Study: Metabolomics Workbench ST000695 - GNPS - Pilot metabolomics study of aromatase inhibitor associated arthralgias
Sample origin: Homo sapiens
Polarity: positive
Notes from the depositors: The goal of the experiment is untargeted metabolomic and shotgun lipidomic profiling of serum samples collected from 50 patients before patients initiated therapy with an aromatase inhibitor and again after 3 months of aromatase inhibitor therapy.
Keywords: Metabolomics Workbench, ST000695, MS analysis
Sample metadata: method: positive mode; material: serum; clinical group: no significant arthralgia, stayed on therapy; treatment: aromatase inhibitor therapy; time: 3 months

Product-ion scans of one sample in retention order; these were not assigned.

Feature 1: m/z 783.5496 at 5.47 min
184.0734 261; 540.4743 50; 664.4708 255; 723.5400 1000; 724.4814 30; 731.5255 51

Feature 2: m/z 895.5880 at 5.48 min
184.0735 177; 701.5591 1000; 895.5869 203

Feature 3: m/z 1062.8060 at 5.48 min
184.0735 164; 664.4599 67; 664.4697 105; 665.4498 54; 697.4651 41; 697.5285 41; 700.5278 55; 701.5573 1000; 701.6007 117; 702.5752 55;
723.5449 937; 724.5245 61; 724.5559 147; 725.5474 42; 868.5872 61; 1004.6201 102; 1004.6568 71; 1062.8022 240

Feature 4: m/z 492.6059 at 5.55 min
165.0910 87; 307.1058 39; 363.1700 180; 419.2340 86; 429.3716 1000; 447.3443 103; 475.2968 112

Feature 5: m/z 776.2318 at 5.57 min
184.0719 315; 185.0799 33; 223.0621 44; 266.9972 35; 281.0504 122; 297.0839 44; 299.0612 45; 341.0160 123; 355.0678 391; 371.0999 405;
429.0873 185; 445.1161 225; 503.1071 125; 519.1378 51; 593.4481 52; 741.1844 96; 741.2136 40; 776.2328 1000

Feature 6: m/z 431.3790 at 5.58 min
116.9696 20; 134.9754 12; 164.1151 27; 165.0926 73; 165.1205 13; 166.0939 77; 167.0708 12; 167.0982 50; 178.0997 14; 189.1237 11;
191.1053 19; 193.1133 15; 195.0348 107; 205.1150 25; 206.1266 15; 237.0828 131; 413.3789 32; 431.3772 1000

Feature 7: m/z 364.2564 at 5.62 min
91.0561 50; 118.9126 35; 151.0957 13; 162.9565 139; 170.1251 14; 184.0858 57; 240.0363 16; 250.2554 172; 329.2551 45; 355.2531 149;
355.2701 40; 364.2557 1000

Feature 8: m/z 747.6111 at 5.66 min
184.0736 313; 689.5568 1000; 747.6018 633

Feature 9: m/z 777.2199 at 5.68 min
184.0723 1000; 185.0787 210; 223.0645 161; 281.0456 265; 355.0646 169; 355.0729 149; 356.0759 231; 371.1010 367; 372.0997 295; 430.0887 313;
446.1087 281; 446.1315 159; 593.4639 622; 594.4698 197; 717.4484 298; 718.4638 183; 742.2006 333; 777.2177 692

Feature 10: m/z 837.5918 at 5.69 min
184.0725 185; 469.3645 59; 577.5129 1000; 652.5369 35; 752.5200 162; 777.4574 76; 777.4967 76; 778.4493 38; 779.5235 270; 779.5516 619;
806.4974 78; 820.5540 39

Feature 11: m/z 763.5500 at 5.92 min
184.0733 254; 185.0751 62; 704.5768 231; 705.5796 1000; 763.5541 134

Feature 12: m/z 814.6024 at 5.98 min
184.0735 122; 756.5538 1000; 814.6062 167

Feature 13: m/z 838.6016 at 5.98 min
184.0735 115; 780.5536 1000; 838.6046 164

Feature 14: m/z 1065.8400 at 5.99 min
184.0727 165; 542.4923 33; 666.4832 202; 703.5745 1000; 704.5547 34; 704.5879 47; 717.5973 40; 725.5573 730; 726.5514 40; 780.5549 47;
1065.8501 365

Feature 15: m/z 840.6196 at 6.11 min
184.0735 107; 782.5669 1000; 840.6173 249

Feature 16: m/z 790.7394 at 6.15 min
184.0732 399; 369.3503 1000; 386.3762 32; 404.3871 373; 607.4748 44; 649.5179 86; 731.4575 42; 732.5500 37; 756.5497 48; 757.5558 44;
780.5560 88; 781.5533 73; 782.5657 170; 783.5663 83

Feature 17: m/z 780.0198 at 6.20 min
125.0007 32; 184.0742 1000; 185.0756 31; 596.4792 101; 720.4688 120; 729.5903 73; 730.5970 72; 731.6010 38; 732.5450 48; 733.5504 111;
734.5545 87; 735.5610 63; 751.5681 63; 752.5745 118; 754.5419 50; 758.5490 58; 759.5618 40

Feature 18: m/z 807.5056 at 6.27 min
125.0001 69; 184.0728 1000; 185.0757 361; 804.9772 142

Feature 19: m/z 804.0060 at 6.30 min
184.0730 502; 185.0759 44; 758.5675 59; 782.5665 858; 783.5702 1000; 784.5734 290

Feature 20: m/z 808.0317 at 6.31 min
125.0001 37; 184.0733 1000; 185.0762 147

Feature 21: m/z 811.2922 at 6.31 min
125.0011 48; 127.0142 31; 184.0726 1000; 185.0773 242; 186.0736 63; 186.0809 103; 187.0808 46; 530.0176 36; 782.5623 146; 782.5800 66;
783.6018 99; 798.5854 44; 806.5509 56; 807.5716 67

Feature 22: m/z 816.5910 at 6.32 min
184.0730 214; 758.5660 1000; 782.5676 102; 783.5709 73; 807.5683 37; 808.5737 33; 816.5928 337

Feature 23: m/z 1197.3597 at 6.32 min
184.0718 99; 758.5541 99; 780.5485 49; 782.5668 645; 783.5641 191; 804.5446 148; 805.5502 69; 806.5720 1000; 807.5685 64; 828.5363 168;
829.5370 194; 1197.3474 160

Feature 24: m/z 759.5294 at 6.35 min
86.0981 38; 125.0002 86; 184.0728 1000; 184.9618 59; 185.0756 350; 496.3365 30; 497.3407 38; 757.1337 156

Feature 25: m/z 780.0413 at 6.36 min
184.0732 467; 185.0757 43; 758.5661 812; 759.5701 1000; 760.5722 408

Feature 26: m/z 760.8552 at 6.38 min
124.9999 64; 184.0727 1000; 185.0760 574; 186.0777 307; 758.1341 120

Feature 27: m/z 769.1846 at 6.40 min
184.0728 346; 185.0759 78; 579.5314 1000; 580.5349 189; 758.5670 345; 759.5690 702; 760.5739 854; 761.5780 536; 762.5792 145

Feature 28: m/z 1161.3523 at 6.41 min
184.0728 115; 758.5650 1000; 759.5673 105; 780.5473 99; 781.5547 84; 782.5660 635; 783.5653 52; 804.5519 31; 806.5668 393; 808.5779 30;
1161.3376 115

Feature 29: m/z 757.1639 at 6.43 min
184.0732 1000; 185.0773 63; 733.5721 35; 755.5239 30

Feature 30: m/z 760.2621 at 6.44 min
124.9999 48; 184.0728 1000; 185.0762 260; 186.0775 36

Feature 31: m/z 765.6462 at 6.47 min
184.0732 151; 579.5314 82; 580.5363 382; 623.5019 73; 624.5049 1000

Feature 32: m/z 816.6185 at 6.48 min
184.0733 145; 758.5675 1000; 816.6111 222

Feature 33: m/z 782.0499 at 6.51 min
184.0734 1000; 598.4844 43; 722.4831 37; 758.5693 130; 759.5732 108; 760.5737 123; 761.5771 74

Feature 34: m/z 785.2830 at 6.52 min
124.9999 46; 184.0727 1000; 185.0760 136

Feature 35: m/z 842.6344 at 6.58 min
184.0729 113; 784.5806 1000; 842.6302 193

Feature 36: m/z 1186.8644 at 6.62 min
184.0741 209; 746.5677 167; 758.5679 776; 759.5663 299; 772.5893 130; 780.5520 230; 781.5491 98; 782.5764 113; 784.5831 1000; 785.5818 519;
786.5966 140; 796.5811 176; 797.5868 105; 806.5684 435; 808.5831 591; 809.5914 258; 830.5743 156; 1186.8546 581

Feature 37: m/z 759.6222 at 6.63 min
124.9998 49; 184.0731 1000; 185.0763 395; 757.1296 108

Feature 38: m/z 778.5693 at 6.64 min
184.0731 193; 524.3124 8; 579.5363 7; 623.4816 9; 637.5176 199; 731.6025 86; 758.5753 22; 766.5668 8; 767.5671 12; 772.5832 58;
776.0588 12; 778.5685 1000

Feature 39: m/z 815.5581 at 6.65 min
184.0732 175; 185.0747 9; 186.0753 11; 502.3163 11; 504.3428 20; 545.3489 11; 610.5090 10; 632.5229 15; 756.4841 32; 756.5099 53;
757.5529 14; 763.4524 9; 784.5445 9; 784.5800 13; 785.5786 18; 787.4843 9; 808.5748 181; 815.5666 1000

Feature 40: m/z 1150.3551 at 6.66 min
184.0739 178; 731.6055 400; 732.6097 254; 758.5659 1000; 759.5676 91; 766.5691 42; 767.5690 47; 784.5536 65; 784.5873 639; 785.6102 43;
1150.3448 62

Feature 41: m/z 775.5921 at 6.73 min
184.0729 243; 185.0759 78; 186.0779 52; 385.2732 862; 386.2769 1000; 390.2760 457; 391.2785 405; 508.2807 42; 509.2851 75; 633.5168 38;
634.5245 536; 757.5326 66; 773.0710 48

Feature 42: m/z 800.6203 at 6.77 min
184.0742 188; 742.5726 1000; 800.6131 531

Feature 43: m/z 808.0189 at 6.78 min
125.0015 31; 184.0739 1000; 185.0763 45; 624.5023 74; 748.4893 92; 784.5815 32; 785.5952 32

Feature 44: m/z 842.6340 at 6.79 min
184.0736 129; 784.5817 1000

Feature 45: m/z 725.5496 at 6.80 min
203.1794 46; 266.2850 46; 267.2875 35; 269.2260 33; 279.2686 47; 280.2711 34; 361.2736 823; 362.2772 1000; 364.2613 556; 365.2644 428;
439.2999 30; 484.2819 69; 485.2848 93; 583.5075 51; 584.5121 594; 707.5189 84

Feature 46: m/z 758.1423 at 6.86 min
184.0735 1000

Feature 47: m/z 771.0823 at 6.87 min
184.0733 1000; 185.0766 122; 186.0775 50; 760.5808 173; 761.5897 372; 762.5875 485; 763.5925 226; 764.5941 64

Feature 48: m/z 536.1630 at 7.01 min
147.0660 90; 149.0441 70; 207.0356 24; 221.0832 51; 223.0629 32; 265.0163 31; 281.0512 760; 299.0613 191; 326.9632 140; 341.0183 91;
344.9726 34; 415.0360 250; 503.1060 338; 519.1397 232; 536.1646 1000

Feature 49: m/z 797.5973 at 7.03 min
184.0726 587; 185.0757 100; 625.5169 112; 749.5075 145; 786.5955 1000; 787.5982 162; 788.6039 215; 789.6100 172; 790.6035 79

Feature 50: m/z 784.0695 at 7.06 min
184.0733 1000; 185.0757 31; 761.5828 39; 762.5866 56

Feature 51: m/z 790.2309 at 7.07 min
125.0000 36; 184.0730 1000; 185.0757 387; 186.0773 268; 187.0803 38; 786.5977 36; 787.0754 31

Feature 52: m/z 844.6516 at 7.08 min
184.0733 110; 786.5986 1000; 844.6471 182

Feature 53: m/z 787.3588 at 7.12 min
86.0979 33; 125.0002 68; 184.0730 1000; 185.0760 253; 785.0731 80

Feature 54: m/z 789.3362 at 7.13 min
124.9998 32; 184.0735 1000; 185.0762 293; 186.0773 152; 774.5959 77; 786.5969 78

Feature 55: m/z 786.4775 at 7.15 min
86.0980 43; 125.0002 90; 184.0730 1000; 184.8495 43; 184.9623 70; 185.0677 50; 185.1682 34; 502.3268 34; 524.3698 87; 603.5290 31;
784.0751 273

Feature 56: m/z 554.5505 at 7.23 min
253.2722 34; 264.2685 237; 265.2720 385; 266.2751 194; 282.2792 31; 283.2827 50; 518.5198 100; 536.5308 1000

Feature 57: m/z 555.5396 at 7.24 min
264.2677 138; 265.2715 311; 266.2750 233; 267.2776 72; 283.2817 41; 284.2838 35; 519.5232 81; 535.5262 73; 536.5323 43; 537.5321 1000;
555.5416 172

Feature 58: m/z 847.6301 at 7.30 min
184.0733 141; 185.0761 20; 788.6053 41; 789.6094 194; 847.6372 1000

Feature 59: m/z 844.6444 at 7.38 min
184.0739 140; 786.5999 1000; 844.6318 440

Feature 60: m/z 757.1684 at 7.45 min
184.0732 245; 236.2366 210; 254.2488 49; 264.2689 175; 337.2770 50; 558.5596 111; 576.5701 474; 594.5776 48; 614.5623 51; 615.5583 450;
616.5569 52; 738.6221 1000; 739.6012 32; 739.6197 52

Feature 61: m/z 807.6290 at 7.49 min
184.0734 61; 185.0768 8; 624.5660 111; 748.5589 178; 749.6049 9; 762.5948 7; 786.5939 11; 805.0633 8; 807.6288 1000

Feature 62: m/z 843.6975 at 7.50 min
184.0729 164; 785.6494 1000; 843.6996 182

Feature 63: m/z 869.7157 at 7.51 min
184.0728 148; 811.6639 1000; 869.7177 132

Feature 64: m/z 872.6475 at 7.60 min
184.0742 149; 814.6288 611; 872.6517 1000

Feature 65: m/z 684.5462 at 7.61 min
215.1795 23; 293.2226 87; 311.2404 133; 337.2707 42; 339.2908 712; 385.2735 110; 649.5164 366; 649.5445 56; 667.5314 232; 684.5561 1000

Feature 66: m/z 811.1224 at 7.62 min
184.0740 1000; 605.5454 45; 627.5317 159; 751.5228 153; 788.6096 112; 793.6484 43; 807.9813 36; 811.1199 102

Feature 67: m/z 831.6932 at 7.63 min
184.0740 260; 773.6412 323; 831.6913 1000

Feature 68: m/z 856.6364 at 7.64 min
184.0742 122; 796.6302 27; 797.6159 11; 798.6254 242; 856.6382 1000

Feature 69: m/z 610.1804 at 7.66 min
221.0844 68; 266.9988 58; 281.0515 67; 285.0074 17; 299.0629 17; 313.2747 62; 337.2741 59; 339.2899 18; 355.0684 472; 371.0984 15;
400.9849 48; 415.0361 34; 489.0519 20; 575.5025 138; 610.1827 1000

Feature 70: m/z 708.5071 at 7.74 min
439.2010 38; 495.2630 170; 551.3258 236; 607.3892 336; 663.4507 788; 667.2307 116; 708.5120 1000

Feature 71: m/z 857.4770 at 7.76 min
184.0736 192; 195.0362 191; 799.6646 1000; 857.4805 392

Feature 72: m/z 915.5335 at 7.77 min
59.0630 36; 195.0375 82; 253.0872 301; 721.5057 1000; 818.6402 45; 855.5875 60; 857.4686 69; 857.6362 93

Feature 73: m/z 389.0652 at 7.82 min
116.9677 264; 134.9779 43; 195.0363 1000; 371.0547 182; 389.0655 60

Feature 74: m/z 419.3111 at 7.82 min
59.0608 7; 71.0849 8; 73.1004 8; 85.1042 26; 136.9337 22; 149.0242 144; 162.9436 24; 184.0793 13; 275.1664 46; 314.9820 25;
410.3040 166; 419.3118 1000
